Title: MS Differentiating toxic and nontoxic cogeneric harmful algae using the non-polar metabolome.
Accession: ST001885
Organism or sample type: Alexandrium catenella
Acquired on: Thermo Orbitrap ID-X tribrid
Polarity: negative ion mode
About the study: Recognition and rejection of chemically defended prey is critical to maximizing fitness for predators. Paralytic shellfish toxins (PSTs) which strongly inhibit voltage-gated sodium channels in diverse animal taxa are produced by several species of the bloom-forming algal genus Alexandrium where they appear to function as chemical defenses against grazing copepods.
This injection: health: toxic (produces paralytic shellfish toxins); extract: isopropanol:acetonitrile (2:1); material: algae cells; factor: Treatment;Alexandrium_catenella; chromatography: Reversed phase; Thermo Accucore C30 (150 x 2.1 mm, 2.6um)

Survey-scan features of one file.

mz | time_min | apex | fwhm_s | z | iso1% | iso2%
957.559 | 2.88 | 7.1e5 | 3 | 1 | 49 | 16
1916.125 | 2.88 | 6.4e5 | 4 | 1 | 137 | 60
762.517 | 2.88 | 4.5e5 | 5 | 1 | 55 | -
927.458 | 2.90 | 9.0e5 | 5 | 1 | 47 | -
881.467 | 2.90 | 8.7e5 | 6 | 1 | 61 | 23
1071.552 | 2.90 | 7.6e5 | 8 | 1 | 71 | 25
681.412 | 2.90 | 4.5e5 | 4 | 1 | 53 | -
1027.564 | 2.91 | 7.1e5 | 4 | 1 | 54 | -
761.451 | 2.93 | 1.3e7 | 4 | 1 | 45 | 10
864.563 | 2.94 | 1.3e6 | 3 | 1 | 51 | 15
898.626 | 2.94 | 7.2e5 | 3 | 1 | 41 | 15
979.564 | 2.94 | 6.4e5 | 3 | 1 | 54 | 19
413.375 | 2.96 | 5.1e6 | 3 | 1 | 25 | 3
158.975 | 2.96 | 1.2e6 | 4 | - | - | -
815.496 | 2.97 | 1.3e6 | 3 | 1 | 45 | -
789.495 | 2.97 | 7.8e5 | 7 | 1 | 56 | 17
806.564 | 2.97 | 5.5e5 | 3 | 1 | 57 | 15
665.417 | 2.98 | 5.7e5 | 3 | 1 | 45 | -
814.548 | 2.98 | 5.5e5 | 4 | 1 | 51 | 16
907.483 | 2.99 | 3.6e6 | 2 | 1 | 50 | 17
953.473 | 2.99 | 9.3e5 | 3 | 1 | 60 | 27
839.495 | 3.00 | 1.5e8 | 3 | 1 | 52 | 16
1633.993 | 3.00 | 3.4e6 | 3 | 1 | 102 | 55
1029.580 | 3.00 | 1.4e6 | 4 | 1 | 58 | 22
829.468 | 3.00 | 1.4e6 | 4 | 1 | 46 | 27
937.514 | 3.01 | 2.8e7 | 4 | 1 | 58 | 17
1732.013 | 3.01 | 1.1e6 | 3 | 1 | 108 | 69
564.344 | 3.01 | 9.3e5 | 3 | 1 | 50 | 6
837.483 | 3.02 | 3.1e6 | 6 | 1 | 53 | -
1531.950 | 3.02 | 1.1e6 | 3 | 1 | 92 | 44
940.513 | 3.02 | 4.5e5 | 4 | 1 | 38 | -
689.463 | 3.03 | 5.0e5 | 6 | - | - | -
737.451 | 3.04 | 3.5e7 | 4 | 1 | 42 | 9
976.616 | 3.05 | 5.5e6 | 4 | 1 | 60 | 21
811.467 | 3.05 | 3.2e6 | 4 | 1 | 46 | 2
197.808 | 3.05 | 1.6e6 | 3 | - | - | -
195.811 | 3.05 | 1.3e6 | 3 | - | - | -
199.805 | 3.05 | 8.6e5 | 4 | - | - | -
1005.580 | 3.05 | 5.0e5 | 3 | 1 | 44 | 21
846.573 | 3.06 | 2.1e6 | 4 | 1 | 54 | 15
505.333 | 3.06 | 1.7e6 | 5 | 1 | 36 | 6
890.579 | 3.07 | 3.6e6 | 3 | 1 | 55 | 18
604.461 | 3.08 | 2.4e7 | 4 | 1 | 35 | 7
1093.617 | 3.08 | 1.6e6 | 3 | 1 | 63 | 25
815.496 | 3.08 | 8.1e5 | 4 | 1 | 53 | 27
158.975 | 3.09 | 6.2e5 | 3 | - | - | -
746.542 | 3.10 | 1.1e7 | 4 | 1 | 42 | 11
678.495 | 3.10 | 8.8e5 | 3 | 1 | 40 | -
831.483 | 3.10 | 7.1e5 | 6 | 1 | 52 | 34
669.404 | 3.10 | 4.9e5 | 4 | 1 | 46 | 12
1543.056 | 3.11 | 5.1e5 | 3 | 1 | 92 | 50
955.488 | 3.11 | 5.0e5 | 5 | 1 | 74 | 27
841.511 | 3.12 | 8.5e7 | 4 | 1 | 53 | 16
790.548 | 3.12 | 1.3e6 | 4 | 1 | 51 | 14
1638.025 | 3.12 | 1.1e6 | 4 | 1 | 115 | 60
682.526 | 3.12 | 8.9e5 | 4 | 1 | 49 | -
1673.098 | 3.12 | 5.8e5 | 3 | 1 | 114 | 66
876.584 | 3.12 | 1.3e7 | 4 | 1 | 54 | 16
909.498 | 3.12 | 5.2e6 | 4 | 1 | 52 | 17
866.579 | 3.14 | 5.8e5 | 4 | 1 | 50 | 18
768.527 | 3.15 | 1.3e6 | 5 | 1 | 47 | 13
813.483 | 3.16 | 1.0e7 | 4 | 1 | 48 | 11
1253.824 | 3.16 | 5.2e5 | 3 | 1 | 67 | 41
865.511 | 3.17 | 2.6e6 | 3 | 1 | 57 | 16
649.411 | 3.17 | 2.6e6 | 3 | 1 | 42 | 12
197.808 | 3.17 | 1.1e6 | 2 | - | - | -
692.421 | 3.17 | 6.9e5 | 3 | - | - | -
766.547 | 3.17 | 5.3e5 | 4 | 1 | 52 | 15
409.311 | 3.17 | 4.5e5 | 3 | 1 | 37 | -
763.467 | 3.18 | 2.4e7 | 3 | 1 | 43 | 10
693.418 | 3.18 | 2.5e6 | 3 | 1 | 52 | 11
817.511 | 3.19 | 8.5e6 | 3 | 1 | 48 | 14
1043.602 | 3.22 | 4.8e5 | 4 | 1 | 55 | 24
984.582 | 3.22 | 4.5e5 | 4 | 1 | 72 | 25
916.594 | 3.24 | 6.0e7 | 3 | 1 | 62 | 20
1788.192 | 3.24 | 1.8e6 | 3 | 1 | 121 | 77
931.563 | 3.24 | 1.3e6 | 3 | 1 | 60 | 17
459.327 | 3.24 | 8.1e5 | 3 | 1 | 32 | 6
618.477 | 3.25 | 7.3e6 | 4 | 1 | 36 | 6
1688.161 | 3.26 | 1.6e6 | 3 | 1 | 118 | 63
816.563 | 3.29 | 1.1e8 | 6 | 1 | 53 | 15
1588.129 | 3.29 | 5.6e6 | 4 | 1 | 106 | 58
806.536 | 3.29 | 5.8e5 | 6 | 1 | 44 | 25
867.527 | 3.29 | 5.2e5 | 6 | 1 | 60 | 25
716.532 | 3.31 | 6.3e5 | 5 | 1 | 45 | 10
718.511 | 3.32 | 7.0e5 | 5 | 1 | 48 | 10
789.483 | 3.34 | 1.7e6 | 4 | 1 | 45 | 13
839.498 | 3.34 | 7.6e5 | 4 | 1 | 51 | -
922.561 | 3.35 | 1.6e6 | 4 | 1 | 56 | 19
680.511 | 3.35 | 6.8e5 | 4 | 1 | 41 | -
884.551 | 3.35 | 6.6e5 | 8 | 1 | 53 | 20
649.479 | 3.36 | 5.9e5 | 6 | 1 | 41 | -
717.471 | 3.36 | 4.6e5 | 5 | 1 | 39 | -
815.499 | 3.36 | 5.7e5 | 6 | 1 | 59 | -
955.564 | 3.37 | 7.0e5 | 6 | 1 | 55 | 17
863.564 | 3.38 | 1.8e6 | 4 | 1 | 52 | 14
787.500 | 3.39 | 1.3e7 | 4 | 1 | 47 | 12
981.580 | 3.39 | 1.2e6 | 5 | 1 | 52 | 20
918.611 | 3.39 | 5.1e5 | 4 | 1 | 61 | 23
842.579 | 3.39 | 4.8e5 | 5 | 1 | 53 | 18
441.406 | 3.40 | 1.9e7 | 4 | 1 | 28 | 4
837.814 | 3.40 | 3.1e6 | 4 | 1 | 55 | 17
431.378 | 3.40 | 2.1e6 | 4 | 1 | 28 | 31
158.975 | 3.40 | 1.7e6 | 5 | 1 | 4 | 4
555.383 | 3.40 | 7.3e5 | 5 | 1 | 27 | -
881.548 | 3.41 | 3.7e6 | 4 | 1 | 49 | 14
827.786 | 3.41 | 6.8e5 | 4 | 1 | 56 | 33
664.516 | 3.43 | 7.8e5 | 3 | 1 | 43 | 10
834.595 | 3.43 | 6.3e5 | 3 | 1 | 50 | 15
818.579 | 3.44 | 1.1e6 | 3 | 1 | 59 | 18
893.542 | 3.45 | 1.9e6 | 4 | 1 | 56 | 16
197.808 | 3.45 | 6.3e5 | 2 | - | - | -
195.811 | 3.45 | 4.6e5 | 2 | - | - | -
765.483 | 3.48 | 2.2e8 | 4 | 1 | 45 | 11
768.481 | 3.48 | 3.9e6 | 4 | 1 | 24 | 6
1531.974 | 3.48 | 3.7e6 | 4 | 1 | 90 | 46
1632.005 | 3.49 | 1.5e6 | 4 | 1 | 124 | 62
868.513 | 3.49 | 1.1e6 | 6 | 1 | 28 | 10
833.471 | 3.49 | 7.6e5 | 7 | 1 | 38 | 14
1403.971 | 3.49 | 6.6e5 | 5 | 1 | 84 | 42
865.514 | 3.50 | 6.3e7 | 5 | 1 | 52 | 14
793.510 | 3.51 | 2.3e6 | 2 | 1 | 43 | -
848.520 | 3.52 | 5.2e5 | 4 | 1 | 48 | 19
999.498 | 3.52 | 4.8e5 | 3 | 1 | 74 | 28
874.605 | 3.53 | 8.7e5 | 3 | 1 | 52 | 17
743.511 | 3.53 | 4.8e5 | 7 | 1 | 63 | 23
646.490 | 3.54 | 1.9e6 | 4 | 1 | 41 | 8
957.580 | 3.54 | 6.0e5 | 4 | 1 | 51 | 21
791.498 | 3.55 | 6.9e6 | 4 | 1 | 43 | -
794.506 | 3.55 | 9.9e5 | 4 | 1 | 43 | 18
830.579 | 3.55 | 5.5e5 | 4 | 1 | 59 | 19
1121.648 | 3.57 | 6.0e6 | 4 | 1 | 59 | 22
805.558 | 3.57 | 2.6e6 | 4 | 1 | 54 | 13
791.543 | 3.57 | 1.7e6 | 4 | 1 | 44 | 11
904.616 | 3.58 | 1.6e7 | 4 | 1 | 55 | 17
637.479 | 3.58 | 3.1e6 | 5 | 1 | 39 | 8
743.487 | 3.58 | 4.6e5 | 6 | 1 | 48 | -
774.574 | 3.60 | 1.1e7 | 4 | 1 | 44 | 11
770.514 | 3.60 | 7.3e5 | 2 | 1 | 49 | -
818.579 | 3.61 | 1.5e6 | 4 | 1 | 55 | 18
881.519 | 3.62 | 1.0e7 | 5 | 1 | 55 | 16
865.580 | 3.62 | 1.1e6 | 5 | 1 | 56 | 13
769.511 | 3.63 | 3.1e6 | 4 | 1 | 44 | 12
796.558 | 3.65 | 2.0e7 | 4 | 1 | 49 | 14
800.589 | 3.65 | 1.2e6 | 4 | 1 | 53 | 14
864.546 | 3.65 | 1.1e6 | 5 | 1 | 49 | 12
1017.577 | 3.66 | 7.5e5 | 4 | 1 | 70 | 24
1259.702 | 3.66 | 5.8e5 | 5 | 1 | 70 | 25
491.342 | 3.67 | 5.7e6 | 4 | 1 | 22 | 10
983.503 | 3.67 | 7.4e5 | 5 | 1 | 73 | 17
537.348 | 3.67 | 6.3e5 | 4 | 1 | 23 | 11
492.342 | 3.67 | 4.8e5 | 4 | 1 | 20 | -
919.558 | 3.67 | 4.5e5 | 4 | 1 | 66 | 19
794.579 | 3.68 | 8.7e5 | 4 | 1 | 46 | -
867.530 | 3.68 | 8.4e5 | 5 | 1 | 51 | 17
709.501 | 3.68 | 4.7e5 | 5 | 1 | 45 | 13
703.458 | 3.70 | 1.5e6 | 3 | 1 | 49 | 14
983.595 | 3.70 | 7.8e5 | 4 | 1 | 57 | 17
817.435 | 3.70 | 6.8e5 | 5 | 1 | 48 | 12
747.465 | 3.71 | 2.4e6 | 4 | 1 | 50 | 12
158.975 | 3.71 | 8.6e5 | 7 | - | - | -
746.469 | 3.71 | 5.9e5 | 4 | - | - | -
1171.664 | 3.72 | 1.5e6 | 5 | 1 | 75 | 28
819.574 | 3.72 | 1.4e6 | 4 | 1 | 49 | 15
1013.514 | 3.72 | 8.6e5 | 3 | 1 | 77 | 21
791.499 | 3.73 | 1.4e6 | 6 | 1 | 47 | -
793.511 | 3.73 | 9.1e5 | 4 | 1 | 53 | 16
805.559 | 3.73 | 7.5e5 | 5 | 1 | 54 | 10
744.491 | 3.74 | 1.5e6 | 4 | 1 | 39 | 13
967.508 | 3.74 | 1.0e6 | 3 | 1 | 72 | 26
819.527 | 3.75 | 2.0e6 | 5 | 1 | 57 | 14
687.472 | 3.76 | 9.5e5 | 3 | 1 | 45 | 31
651.495 | 3.77 | 1.2e7 | 4 | 1 | 41 | 8
765.488 | 3.77 | 6.8e5 | 3 | 1 | 46 | -
680.511 | 3.77 | 5.5e5 | 4 | 1 | 44 | 8
959.595 | 3.78 | 9.5e6 | 3 | 1 | 55 | 18
609.521 | 3.78 | 4.8e5 | 4 | 1 | 37 | -
807.575 | 3.79 | 9.3e5 | 7 | 1 | 50 | 13
1644.193 | 3.84 | 5.9e6 | 5 | 1 | 115 | 62
844.595 | 3.84 | 1.2e8 | 6 | 1 | 55 | 17
846.529 | 3.85 | 6.2e5 | 4 | 1 | 48 | 14
719.487 | 3.86 | 1.2e6 | 5 | 1 | 11 | 11
744.563 | 3.86 | 1.0e6 | 4 | 1 | 40 | 11
834.567 | 3.86 | 4.9e5 | 7 | - | - | -
745.503 | 3.88 | 3.1e6 | 5 | 1 | 40 | 10
793.559 | 3.88 | 5.5e5 | 9 | 1 | 55 | -
912.582 | 3.89 | 6.6e5 | 9 | 1 | 54 | -
870.610 | 3.90 | 1.5e6 | 4 | 1 | 53 | 17
972.627 | 3.90 | 1.1e6 | 4 | 1 | 57 | 21
743.487 | 3.92 | 1.1e7 | 4 | 1 | 42 | 9
772.558 | 3.92 | 7.6e5 | 4 | 1 | 44 | 14
585.328 | 3.92 | 6.6e5 | 5 | 1 | 22 | 13
550.449 | 3.94 | 1.1e6 | 4 | 1 | 39 | 6
762.529 | 3.95 | 1.5e6 | 5 | 1 | 41 | 10
697.501 | 3.96 | 1.0e6 | 6 | 1 | 45 | 10
883.519 | 3.96 | 5.7e5 | 4 | 1 | 51 | 16
771.526 | 3.96 | 4.9e5 | 4 | - | - | -
815.531 | 3.97 | 1.9e7 | 4 | 1 | 52 | 15
1009.611 | 3.97 | 3.1e6 | 4 | 1 | 57 | 20
850.560 | 3.97 | 7.4e5 | 4 | 1 | 54 | 14
